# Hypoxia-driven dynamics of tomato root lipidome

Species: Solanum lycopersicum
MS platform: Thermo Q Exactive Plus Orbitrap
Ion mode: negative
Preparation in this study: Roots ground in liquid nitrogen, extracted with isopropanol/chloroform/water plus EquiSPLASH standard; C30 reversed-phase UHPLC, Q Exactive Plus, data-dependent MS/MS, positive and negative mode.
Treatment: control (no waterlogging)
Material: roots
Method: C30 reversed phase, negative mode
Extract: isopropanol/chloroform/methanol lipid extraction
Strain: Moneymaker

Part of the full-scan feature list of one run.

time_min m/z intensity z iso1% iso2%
34.85 176.9124 8.2e4 - - -
34.85 212.8450 5.5e4 - - -
34.88 500.2016 1.0e5 - - -
34.91 113.0230 4.0e5 - - -
34.91 112.9803 3.0e5 - - -
34.91 225.0612 1.4e5 - - -
34.91 474.1858 5.4e4 - - -
34.96 112.9976 7.9e4 - - -
35.07 158.8920 9.7e4 - - -
35.10 112.9804 3.0e5 - - -
35.18 158.8921 9.8e4 - - -
35.21 112.9447 2.9e5 - - -
35.29 453.2259 8.1e4 - - -
35.29 163.1116 5.1e4 - - -
35.31 112.9457 3.0e5 - - -
35.31 119.1064 1.3e5 - - -
35.31 112.9906 7.4e4 - - -
35.48 113.0241 2.1e5 - - -
35.50 114.9884 2.2e5 - - -
35.53 112.9802 2.9e5 - - -
35.56 497.2522 7.2e4 - - -
35.58 158.8921 1.3e5 - - -
35.58 323.0473 6.2e4 - - -
35.61 112.9805 3.4e5 - - -
35.64 211.8457 6.0e4 - - -
35.77 473.1825 1.9e5 - - -
35.80 113.0239 2.0e5 - - -
35.80 158.8920 1.1e5 - - -
35.85 113.0230 3.9e5 - - -
35.88 193.0346 7.1e4 - - -
35.94 112.9883 3.3e5 - - -
35.99 112.9975 8.6e4 - - -
36.02 112.9804 3.7e5 - - -
36.02 158.8921 1.3e5 - - -
36.02 190.9998 5.4e4 - - -
36.02 248.9468 5.0e4 - - -
36.15 103.0386 2.4e5 - - -
36.18 113.0233 4.0e5 - - -
36.18 176.9124 6.6e4 - - -
36.21 112.9976 8.2e4 - - -
36.37 112.9724 7.7e4 - - -
36.37 212.8449 5.2e4 - - -
36.42 158.8920 9.4e4 - - -
36.53 112.9974 8.6e4 - - -
36.59 158.8920 1.3e5 - - -
36.61 112.9874 3.0e5 - - -
36.69 113.0234 3.7e5 - - -
36.77 112.9803 3.6e5 - - -
36.77 112.9459 2.9e5 - - -
36.83 537.1621 5.2e4 - - -
36.86 113.0228 3.7e5 - - -
37.02 112.9720 7.3e4 - - -
37.04 112.9974 8.7e4 - - -
37.15 152.9948 6.8e4 - - -
37.18 103.0386 2.3e5 - - -
37.18 158.8921 1.1e5 - - -
37.18 141.0182 9.3e4 - - -
37.21 113.0229 3.8e5 - - -
37.23 225.8970 5.7e4 - - -
37.26 112.9804 3.5e5 - - -
37.32 113.0242 2.0e5 - - -
37.37 112.9955 6.6e4 - - -
37.40 158.8920 1.1e5 - - -
37.42 112.9448 3.0e5 - - -
37.51 195.0849 5.8e4 - - -
37.53 112.9895 1.4e5 - - -
37.59 112.9976 8.6e4 - - -
37.61 158.8920 1.2e5 - - -
37.64 181.0498 5.4e4 - - -
37.64 112.9922 5.0e4 - - -
37.72 112.9803 3.2e5 - - -
37.72 553.2050 1.3e5 - - -
37.72 212.8450 6.2e4 - - -
37.78 112.9459 2.9e5 - - -
37.80 103.0386 2.2e5 - - -
37.83 206.9419 1.4e5 - - -
37.86 112.9809 3.4e5 - - -
37.94 438.2093 2.6e5 - - -
37.94 102.9553 9.5e4 - - -
37.94 112.9976 8.4e4 - - -
37.97 496.1889 8.8e4 - - -
38.02 112.9458 3.2e5 - - -
38.07 158.8920 1.1e5 - - -
38.10 112.9908 8.1e4 - - -
38.15 113.0234 3.6e5 - - -
38.15 158.8920 1.4e5 - - -
38.24 112.9803 3.6e5 - - -
38.32 187.9410 1.4e5 - - -
38.34 112.9806 4.4e5 - - -
38.34 112.9448 3.3e5 - - -
38.34 128.9583 3.1e5 - - -
38.34 597.1888 2.5e5 - - -
38.34 112.9977 1.0e5 - - -
38.34 112.9722 7.5e4 - - -
38.34 224.9989 5.7e4 - - -
38.37 238.9319 4.9e5 - - -
38.37 204.9398 4.1e5 - - -
38.37 113.0228 3.8e5 - - -
38.37 249.9780 3.4e5 - - -
38.37 202.9390 2.9e5 - - -
